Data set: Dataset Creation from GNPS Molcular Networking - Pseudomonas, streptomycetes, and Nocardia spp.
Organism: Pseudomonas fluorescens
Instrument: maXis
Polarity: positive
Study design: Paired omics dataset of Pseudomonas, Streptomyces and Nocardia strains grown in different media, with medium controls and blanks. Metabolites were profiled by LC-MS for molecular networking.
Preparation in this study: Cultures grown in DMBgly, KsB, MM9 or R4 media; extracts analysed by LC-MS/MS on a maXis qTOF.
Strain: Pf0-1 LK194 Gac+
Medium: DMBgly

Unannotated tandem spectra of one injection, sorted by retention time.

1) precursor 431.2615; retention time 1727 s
FAINT (below 10%): 128.0268 / 143.0143 / 186.0650 / 214.0959 / 215.0879 / 235.0435 / 265.0709 / 375.3357. MODERATE (10-50%): 185.0607 / 262.0675 / 264.0781 / 431.2631. INTENSE (above 50% of base peak): 213.0923 / 263.0748.

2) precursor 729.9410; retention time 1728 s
FAINT (below 10%): 536.3060. MODERATE (10-50%): 86.0965 / 240.0982 / 258.1091 / 285.2625 / 313.2573 / 353.1826 / 441.2974 / 569.3553 / 591.5356 / 664.3645 / 682.4376. INTENSE (above 50% of base peak): 284.2590 / 312.2538.

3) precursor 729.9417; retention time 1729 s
MODERATE (10-50%): 86.0966 / 240.0986 / 258.1091 / 285.2623 / 313.2575 / 353.1829 / 441.2975 / 536.3069 / 569.3561 / 664.3650 / 665.3699 / 682.4390. INTENSE (above 50% of base peak): 284.2591 / 312.2541.

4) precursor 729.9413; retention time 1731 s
MODERATE (10-50%): 86.0965 / 240.0985 / 258.1092 / 285.2621 / 313.2572 / 353.1830 / 441.2962 / 569.3553 / 591.5360 / 664.3657 / 665.3691 / 682.4406. INTENSE (above 50% of base peak): 284.2589 / 312.2539.

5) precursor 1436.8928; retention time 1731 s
MODERATE (10-50%): 550.4922 / 643.3862 / 683.4428 / 691.5111 / 756.4705 / 796.5271 / 923.5820 / 1436.8964. INTENSE (above 50% of base peak): 549.4882 / 642.3818 / 682.4390 / 690.5084 / 755.4666 / 795.5234.

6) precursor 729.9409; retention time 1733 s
MODERATE (10-50%): 86.0965 / 219.1341 / 240.0984 / 258.1089 / 285.2624 / 313.2572 / 353.1832 / 441.2959 / 536.3065 / 569.3563 / 591.5353 / 664.3643. INTENSE (above 50% of base peak): 284.2588 / 312.2538.

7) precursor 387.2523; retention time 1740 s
FAINT (below 10%): 81.0315 / 218.0408 / 220.0697 / 221.0634 / 385.2935. MODERATE (10-50%): 219.0490. INTENSE (above 50% of base peak): 219.0665 / 387.2544.

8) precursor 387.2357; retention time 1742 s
FAINT (below 10%): 81.0311 / 141.0347 / 169.0666 / 191.0172 / 220.0520 / 220.0697 / 221.0438 / 221.0624 / 359.2056 / 385.2924. MODERATE (10-50%): 218.0405 / 387.2382. INTENSE (above 50% of base peak): 219.0489 / 219.0665.

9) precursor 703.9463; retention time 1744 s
MODERATE (10-50%): 201.1240 / 219.1344 / 297.2630 / 311.1721 / 332.2186 / 357.1776 / 411.2862 / 539.3447 / 564.5082 / 652.4283. INTENSE (above 50% of base peak): 86.0965 / 244.0933 / 268.2639 / 296.2590.

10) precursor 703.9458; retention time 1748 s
MODERATE (10-50%): 201.1238 / 219.1345 / 244.0933 / 268.2640 / 297.2625 / 332.2184 / 357.1775 / 411.2855 / 428.3128 / 539.3447 / 652.4291 / 653.4316. INTENSE (above 50% of base peak): 86.0966 / 296.2590.

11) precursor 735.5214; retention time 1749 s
FAINT (below 10%): 86.0964 / 371.2603 / 372.2615 / 387.2362 / 563.5039 / 591.5347 / 592.5390. INTENSE (above 50% of base peak): 735.5240.

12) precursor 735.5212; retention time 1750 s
FAINT (below 10%): 86.0965 / 268.2641 / 296.2585 / 371.2598 / 387.2360 / 563.5040 / 591.5347 / 592.5372. INTENSE (above 50% of base peak): 735.5240.

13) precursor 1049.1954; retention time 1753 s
FAINT (below 10%): 551.4955 / 642.3832 / 652.4290 / 653.4319 / 691.5109 / 692.5136 / 755.4670 / 765.5133. MODERATE (10-50%): 550.4921 / 690.5078. INTENSE (above 50% of base peak): 549.4885.

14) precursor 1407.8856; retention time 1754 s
MODERATE (10-50%): 643.3861 / 653.4322 / 756.4699 / 766.5155 / 868.5508 / 893.5710 / 894.5746 / 1111.6365 / 1112.6392. INTENSE (above 50% of base peak): 642.3829 / 652.4286 / 755.4670 / 765.5128 / 1407.8899.

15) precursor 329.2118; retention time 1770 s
FAINT (below 10%): 71.0859 / 83.0104 / 109.1011 / 111.0434 / 159.0451 / 162.0273 / 163.0197 / 235.1697 / 326.3794. MODERATE (10-50%): 160.0168 / 327.2336 / 327.3825. INTENSE (above 50% of base peak): 161.0245 / 329.2126.

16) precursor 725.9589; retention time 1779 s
MODERATE (10-50%): 201.1238 / 219.1344 / 244.0933 / 313.2938 / 332.2187 / 341.2887 / 357.1772 / 455.3120 / 583.3701 / 642.3843 / 696.4547. INTENSE (above 50% of base peak): 86.0965 / 312.2900 / 340.2852.

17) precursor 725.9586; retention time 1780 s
MODERATE (10-50%): 201.1238 / 219.1344 / 244.0933 / 313.2936 / 332.2187 / 341.2890 / 357.1771 / 455.3120 / 583.3705 / 696.4549 / 697.4590. INTENSE (above 50% of base peak): 86.0965 / 312.2903 / 340.2850.

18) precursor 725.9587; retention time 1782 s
MODERATE (10-50%): 201.1237 / 219.1344 / 244.0934 / 313.2940 / 332.2188 / 341.2886 / 357.1776 / 583.3711 / 642.3834 / 696.4553 / 697.4584. INTENSE (above 50% of base peak): 86.0965 / 312.2901 / 340.2851.

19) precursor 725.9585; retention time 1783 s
MODERATE (10-50%): 201.1239 / 219.1345 / 244.0933 / 313.2936 / 332.2182 / 341.2881 / 357.1774 / 583.3707 / 642.3829 / 696.4554 / 697.4579. INTENSE (above 50% of base peak): 86.0965 / 312.2901 / 340.2851.

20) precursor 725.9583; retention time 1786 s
MODERATE (10-50%): 201.1237 / 219.1343 / 244.0934 / 313.2934 / 332.2183 / 341.2885 / 357.1772 / 455.3122 / 583.3705 / 696.4556 / 697.4586. INTENSE (above 50% of base peak): 86.0965 / 312.2900 / 340.2851.

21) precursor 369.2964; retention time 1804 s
FAINT (below 10%): 95.0867 / 101.0708 / 202.0638 / 204.0756 / 207.0091 / 240.9967 / 327.2343 / 366.2917 / 367.2399 / 367.2940. MODERATE (10-50%): 203.0716. INTENSE (above 50% of base peak): 369.2982.

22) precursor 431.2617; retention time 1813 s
FAINT (below 10%): 199.0736 / 204.0748 / 205.0680. MODERATE (10-50%): 202.0638 / 431.2629. INTENSE (above 50% of base peak): 203.0715.

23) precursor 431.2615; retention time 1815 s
FAINT (below 10%): 204.0747 / 205.0672 / 218.1040. MODERATE (10-50%): 199.0736 / 202.0638 / 431.2631. INTENSE (above 50% of base peak): 203.0715.

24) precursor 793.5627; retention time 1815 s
FAINT (below 10%): 95.0856 / 283.2632. INTENSE (above 50% of base peak): 793.5659.

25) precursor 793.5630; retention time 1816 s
FAINT (below 10%): 95.0855 / 283.2638 / 549.4886 / 734.4730. INTENSE (above 50% of base peak): 793.5659.

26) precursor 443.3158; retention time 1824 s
FAINT (below 10%): 249.0947 / 441.3202. MODERATE (10-50%): 197.1156 / 246.0903 / 248.1011 / 443.3175. INTENSE (above 50% of base peak): 247.0980.

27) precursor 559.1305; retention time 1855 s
FAINT (below 10%): 73.0469 / 211.0868 / 223.0636 / 225.0625 / 285.0109 / 287.0072 / 301.0609 / 339.2663 / 356.0715 / 358.0690. MODERATE (10-50%): 117.0313 / 357.0691 / 403.2281. INTENSE (above 50% of base peak): 559.1324.

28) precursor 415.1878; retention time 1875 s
FAINT (below 10%): 117.0562 / 173.1195 / 210.0930 / 243.0728 / 247.0978 / 373.2524 / 385.1935 / 413.3246. MODERATE (10-50%): 57.0699 / 172.1158 / 413.2273 / 413.2707 / 415.1885. INTENSE (above 50% of base peak): 116.0531.

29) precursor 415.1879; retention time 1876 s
FAINT (below 10%): 117.0561 / 118.0484 / 173.1192 / 210.0923 / 243.0733 / 247.0983 / 373.2520 / 413.2273 / 413.3227. MODERATE (10-50%): 57.0698 / 172.1160 / 413.2706 / 415.1890. INTENSE (above 50% of base peak): 116.0531.

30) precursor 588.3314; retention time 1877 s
FAINT (below 10%): 119.0852 / 424.2487. MODERATE (10-50%): 148.0844 / 192.1107. INTENSE (above 50% of base peak): 147.0808 / 191.1072.

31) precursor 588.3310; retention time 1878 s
FAINT (below 10%): 119.0860 / 192.1104 / 424.2487. MODERATE (10-50%): 148.0841. INTENSE (above 50% of base peak): 147.0808 / 191.1072.

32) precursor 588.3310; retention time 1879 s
FAINT (below 10%): 119.0860 / 192.1106 / 424.2475. MODERATE (10-50%): 148.0842. INTENSE (above 50% of base peak): 147.0809 / 191.1072.

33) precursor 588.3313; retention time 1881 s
FAINT (below 10%): 119.0859 / 192.1108 / 424.2475. MODERATE (10-50%): 148.0841. INTENSE (above 50% of base peak): 147.0808 / 191.1072.

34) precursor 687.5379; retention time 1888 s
FAINT (below 10%): 237.2218 / 239.2376 / 280.2643 / 357.2632 / 551.4954 / 685.4879. MODERATE (10-50%): 356.2679 / 550.4921. INTENSE (above 50% of base peak): 355.2647 / 549.4888.

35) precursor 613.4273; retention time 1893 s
FAINT (below 10%): 85.1009 / 89.0600 / 101.0711 / 211.0860 / 296.2378 / 297.2404. INTENSE (above 50% of base peak): 613.4297.

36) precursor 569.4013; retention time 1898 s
FAINT (below 10%): 69.0696 / 71.0857 / 85.1010 / 88.0764 / 89.0595 / 97.1011 / 99.1165 / 211.0862. INTENSE (above 50% of base peak): 569.4037.

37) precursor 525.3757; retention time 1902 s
FAINT (below 10%): 89.0593 / 227.1279 / 243.1198 / 296.2948 / 339.2898 / 361.1847 / 522.5986 / 523.3625 / 523.6025. INTENSE (above 50% of base peak): 525.3771.

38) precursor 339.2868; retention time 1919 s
FAINT (below 10%): 67.0547 / 69.0698 / 81.0700 / 83.0859 / 93.0002 / 93.0700 / 95.0858 / 97.1016 / 109.1016 / 121.1008 / 123.1173 / 171.0999 / 245.2266. INTENSE (above 50% of base peak): 339.2877.

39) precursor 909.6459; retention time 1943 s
FAINT (below 10%): 115.1120 / 117.0936 / 173.1548 / 355.0702 / 356.0702 / 429.0906 / 549.4893. INTENSE (above 50% of base peak): 909.6497.

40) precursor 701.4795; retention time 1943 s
FAINT (below 10%): 71.0848 / 89.0594 / 101.0715 / 103.0397 / 105.0001 / 117.0912 / 133.0862 / 177.1119 / 211.0879 / 339.2865 / 643.4747 / 699.4600 / 699.5021. INTENSE (above 50% of base peak): 701.4824.

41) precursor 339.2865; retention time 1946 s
FAINT (below 10%): 69.0695 / 81.0703 / 83.0852 / 95.0857 / 97.1015 / 109.1015 / 130.1600 / 196.1120 / 299.2020 / 337.2594 / 337.2709. INTENSE (above 50% of base peak): 339.2874.

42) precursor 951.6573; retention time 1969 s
FAINT (below 10%): 89.0595 / 133.0857. INTENSE (above 50% of base peak): 951.6595.

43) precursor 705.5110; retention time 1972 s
FAINT (below 10%): 89.0601. INTENSE (above 50% of base peak): 705.5135.

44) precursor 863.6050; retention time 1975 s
FAINT (below 10%): 89.0599. INTENSE (above 50% of base peak): 863.6074.

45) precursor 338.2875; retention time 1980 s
FAINT (below 10%): 134.0966 / 135.0999 / 266.1904 / 268.2017. MODERATE (10-50%): 267.1981. INTENSE (above 50% of base peak): 338.2845.

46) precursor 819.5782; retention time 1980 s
FAINT (below 10%): 338.2842. INTENSE (above 50% of base peak): 819.5806.

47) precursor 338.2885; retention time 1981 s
FAINT (below 10%): 134.0965 / 135.0999 / 266.1904 / 268.2018 / 282.2218. MODERATE (10-50%): 267.1980. INTENSE (above 50% of base peak): 338.2846.

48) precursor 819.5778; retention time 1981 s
FAINT (below 10%): 338.2840. INTENSE (above 50% of base peak): 819.5807.

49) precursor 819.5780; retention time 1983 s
FAINT (below 10%): 338.2848. INTENSE (above 50% of base peak): 819.5811.

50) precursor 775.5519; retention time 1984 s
FAINT (below 10%): 775.8752. INTENSE (above 50% of base peak): 775.5549.

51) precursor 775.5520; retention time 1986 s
FAINT (below 10%): 775.8748. INTENSE (above 50% of base peak): 775.5547.

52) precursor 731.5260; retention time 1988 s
FAINT (below 10%): 89.0599. INTENSE (above 50% of base peak): 731.5289.

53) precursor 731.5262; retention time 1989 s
FAINT (below 10%): 89.0597. INTENSE (above 50% of base peak): 731.5286.

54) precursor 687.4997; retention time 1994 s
FAINT (below 10%): 549.4875. INTENSE (above 50% of base peak): 687.5022.

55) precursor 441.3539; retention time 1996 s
FAINT (below 10%): 229.1988 / 230.2017. INTENSE (above 50% of base peak): 441.3552.

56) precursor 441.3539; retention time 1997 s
FAINT (below 10%): 229.1988 / 230.2022. INTENSE (above 50% of base peak): 441.3552.

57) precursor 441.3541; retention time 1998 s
FAINT (below 10%): 71.0856 / 229.1989 / 230.2022 / 231.1948. INTENSE (above 50% of base peak): 441.3553.

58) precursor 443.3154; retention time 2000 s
INTENSE (above 50% of base peak): 441.3553 / 443.3168.

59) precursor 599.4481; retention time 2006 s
FAINT (below 10%): 599.7325. INTENSE (above 50% of base peak): 599.4502.

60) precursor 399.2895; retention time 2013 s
FAINT (below 10%): 397.3295. INTENSE (above 50% of base peak): 399.2908.

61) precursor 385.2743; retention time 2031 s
FAINT (below 10%): 105.0693 / 198.1272 / 199.1362 / 215.1642 / 234.1197 / 254.1534 / 272.1643 / 280.2067 / 296.1994 / 296.3316 / 342.1280 / 382.4434. MODERATE (10-50%): 214.1596. INTENSE (above 50% of base peak): 385.2751.

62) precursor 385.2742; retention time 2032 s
FAINT (below 10%): 91.0538 / 199.1343 / 215.1636 / 281.2085 / 296.3339 / 313.1983 / 314.2083 / 342.1264 / 382.3482 / 382.4405 / 383.3160 / 383.4417. MODERATE (10-50%): 214.1594. INTENSE (above 50% of base peak): 385.2752.

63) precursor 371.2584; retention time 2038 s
FAINT (below 10%): 153.0889 / 204.0748 / 205.0678. MODERATE (10-50%): 202.0639 / 371.2596. INTENSE (above 50% of base peak): 203.0715.

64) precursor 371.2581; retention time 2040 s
FAINT (below 10%): 153.0889 / 204.0746 / 205.0675. MODERATE (10-50%): 202.0637 / 371.2593. INTENSE (above 50% of base peak): 203.0714.

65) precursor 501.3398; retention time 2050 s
FAINT (below 10%): 143.0889 / 205.0106 / 238.9984 / 240.1519 / 240.9966 / 284.1735 / 293.0456 / 295.0432 / 302.9428 / 359.0050 / 361.0038 / 501.3440. MODERATE (10-50%): 283.1706. INTENSE (above 50% of base peak): 499.3972.

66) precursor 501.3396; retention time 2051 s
FAINT (below 10%): 109.1013 / 143.0893 / 238.9989 / 240.1524 / 240.9971 / 284.1741 / 293.0455 / 295.0438 / 333.1534 / 359.0053 / 361.0027 / 501.3400. MODERATE (10-50%): 283.1707. INTENSE (above 50% of base peak): 499.3973.

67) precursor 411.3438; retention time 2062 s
FAINT (below 10%): 182.9360 / 246.0902 / 246.8804 / 247.0974 / 302.9434 / 329.2124 / 377.2581 / 409.3295. INTENSE (above 50% of base peak): 411.3450.

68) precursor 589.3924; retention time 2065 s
FAINT (below 10%): 371.2229 / 420.1973 / 423.2041 / 515.5027 / 587.4493 / 589.3947. MODERATE (10-50%): 422.2088 / 514.4981. INTENSE (above 50% of base peak): 421.2056.

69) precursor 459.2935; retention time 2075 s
FAINT (below 10%): 159.0455 / 245.1932 / 279.9008 / 328.2349 / 345.2163 / 421.3313 / 456.3754 / 457.3458 / 457.3773. MODERATE (10-50%): 327.2333. INTENSE (above 50% of base peak): 459.2945.

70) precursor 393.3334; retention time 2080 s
FAINT (below 10%): 88.0761 / 263.2042 / 310.1341 / 311.1277 / 328.2359 / 349.1636 / 354.1801. MODERATE (10-50%): 229.1989 / 309.1312 / 327.2333 / 352.1808 / 353.1765. INTENSE (above 50% of base peak): 351.1780 / 393.3348.

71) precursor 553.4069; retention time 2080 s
FAINT (below 10%): 71.0858 / 85.1013 / 89.0597 / 133.0862 / 232.0765 / 267.1762 / 485.3473 / 550.6326 / 551.6303. INTENSE (above 50% of base peak): 553.4084.

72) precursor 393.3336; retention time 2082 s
FAINT (below 10%): 229.1990 / 263.2049 / 310.1343 / 311.1294 / 328.2397 / 349.1626 / 352.1816 / 354.1803 / 391.3109. MODERATE (10-50%): 309.1312 / 327.2332 / 351.1782 / 353.1762. INTENSE (above 50% of base peak): 393.3342.

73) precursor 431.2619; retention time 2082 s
FAINT (below 10%): 140.0813 / 185.0610 / 197.1158 / 202.0642 / 203.0714 / 213.0924 / 238.2533 / 262.0669 / 263.2039 / 264.0777 / 265.0706 / 429.3192. MODERATE (10-50%): 263.0749. INTENSE (above 50% of base peak): 431.2632.

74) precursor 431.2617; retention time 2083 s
FAINT (below 10%): 81.0310 / 140.0814 / 185.0606 / 197.1154 / 202.0635 / 203.0715 / 213.0924 / 262.0674 / 263.2037 / 264.0781 / 265.0715 / 429.3217. MODERATE (10-50%): 263.0748. INTENSE (above 50% of base peak): 431.2627.

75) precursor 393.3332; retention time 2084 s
FAINT (below 10%): 88.0760 / 190.1590 / 229.1987 / 263.2040 / 310.1328 / 311.1292 / 352.2992 / 354.1807. MODERATE (10-50%): 309.1319 / 327.2329 / 351.1780 / 352.1812 / 353.1760. INTENSE (above 50% of base peak): 393.3345.

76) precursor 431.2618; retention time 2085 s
FAINT (below 10%): 81.0312 / 110.0702 / 140.0808 / 197.1156 / 203.0718 / 238.2540 / 262.0675 / 263.2060 / 264.0785 / 265.0707 / 429.3197. MODERATE (10-50%): 213.0926 / 263.0752. INTENSE (above 50% of base peak): 431.2635.

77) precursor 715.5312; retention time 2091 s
FAINT (below 10%): 73.0648 / 117.0909 / 189.1491 / 190.1524 / 211.0854 / 397.2746 / 645.4899. INTENSE (above 50% of base peak): 715.5339.

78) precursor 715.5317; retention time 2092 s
FAINT (below 10%): 73.0646 / 117.0914 / 189.1494 / 190.1526 / 397.2748 / 553.2847. INTENSE (above 50% of base peak): 715.5341.

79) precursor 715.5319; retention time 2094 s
FAINT (below 10%): 73.0650 / 117.0913 / 189.1491 / 190.1525 / 397.2754. INTENSE (above 50% of base peak): 715.5342.

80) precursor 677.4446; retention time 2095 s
FAINT (below 10%): 256.1473 / 314.1891 / 327.1967 / 343.1906 / 415.2503 / 460.2792 / 461.2763 / 511.2563 / 512.2563. MODERATE (10-50%): 459.2761 / 508.2504 / 510.2618. INTENSE (above 50% of base peak): 509.2582 / 677.4468.

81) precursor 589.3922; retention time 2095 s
FAINT (below 10%): 256.1472 / 372.2263 / 424.2057 / 514.4994 / 515.5021. MODERATE (10-50%): 371.2232 / 420.1982 / 422.2090 / 423.2034. INTENSE (above 50% of base peak): 421.2059 / 589.3940.

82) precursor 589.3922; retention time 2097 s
FAINT (below 10%): 372.2262 / 423.2035 / 514.4995. MODERATE (10-50%): 371.2231 / 420.1979 / 422.2090. INTENSE (above 50% of base peak): 421.2057 / 589.3939.

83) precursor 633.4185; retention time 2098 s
FAINT (below 10%): 371.2238 / 416.2530 / 468.2336. MODERATE (10-50%): 415.2495 / 464.2247 / 466.2351 / 467.2308. INTENSE (above 50% of base peak): 465.2322 / 633.4203.

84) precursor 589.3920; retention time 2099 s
FAINT (below 10%): 256.1472 / 372.2266 / 423.2038 / 514.4990. MODERATE (10-50%): 371.2231 / 420.1980 / 422.2089. INTENSE (above 50% of base peak): 421.2056 / 589.3939.

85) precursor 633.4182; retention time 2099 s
FAINT (below 10%): 256.1473 / 371.2228 / 387.2176 / 416.2525 / 468.2322. MODERATE (10-50%): 415.2494 / 464.2241 / 466.2350 / 467.2299. INTENSE (above 50% of base peak): 465.2319 / 633.4202.

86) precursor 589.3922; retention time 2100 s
FAINT (below 10%): 372.2263 / 514.4998. MODERATE (10-50%): 371.2233 / 420.1984 / 422.2092 / 423.2040. INTENSE (above 50% of base peak): 421.2058 / 589.3942.

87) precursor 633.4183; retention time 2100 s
FAINT (below 10%): 256.1473 / 371.2233 / 416.2528. MODERATE (10-50%): 415.2497 / 464.2243 / 466.2354 / 467.2313. INTENSE (above 50% of base peak): 465.2322 / 633.4206.

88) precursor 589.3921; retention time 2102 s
FAINT (below 10%): 372.2262 / 424.2057 / 514.5001. MODERATE (10-50%): 371.2232 / 420.1982 / 422.2089 / 423.2034. INTENSE (above 50% of base peak): 421.2058 / 589.3942.

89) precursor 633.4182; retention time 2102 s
FAINT (below 10%): 416.2535 / 417.2498 / 468.2328. MODERATE (10-50%): 415.2494 / 464.2244 / 466.2354 / 467.2301. INTENSE (above 50% of base peak): 465.2323 / 633.4205.

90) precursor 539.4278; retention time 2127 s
FAINT (below 10%): 211.0866 / 240.9973 / 272.9677 / 327.1976 / 329.0118 / 376.1718 / 394.9700 / 536.5214 / 536.6160 / 537.3237 / 537.3563 / 537.6143. MODERATE (10-50%): 377.1800. INTENSE (above 50% of base peak): 539.4291.

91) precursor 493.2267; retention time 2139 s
FAINT (below 10%): 101.0708 / 203.0175 / 235.9967 / 269.9802 / 270.2432 / 318.0088 / 382.1061 / 383.0997 / 455.3125 / 491.2660 / 493.2285. MODERATE (10-50%): 270.9731 / 381.1029. INTENSE (above 50% of base peak): 268.9774.
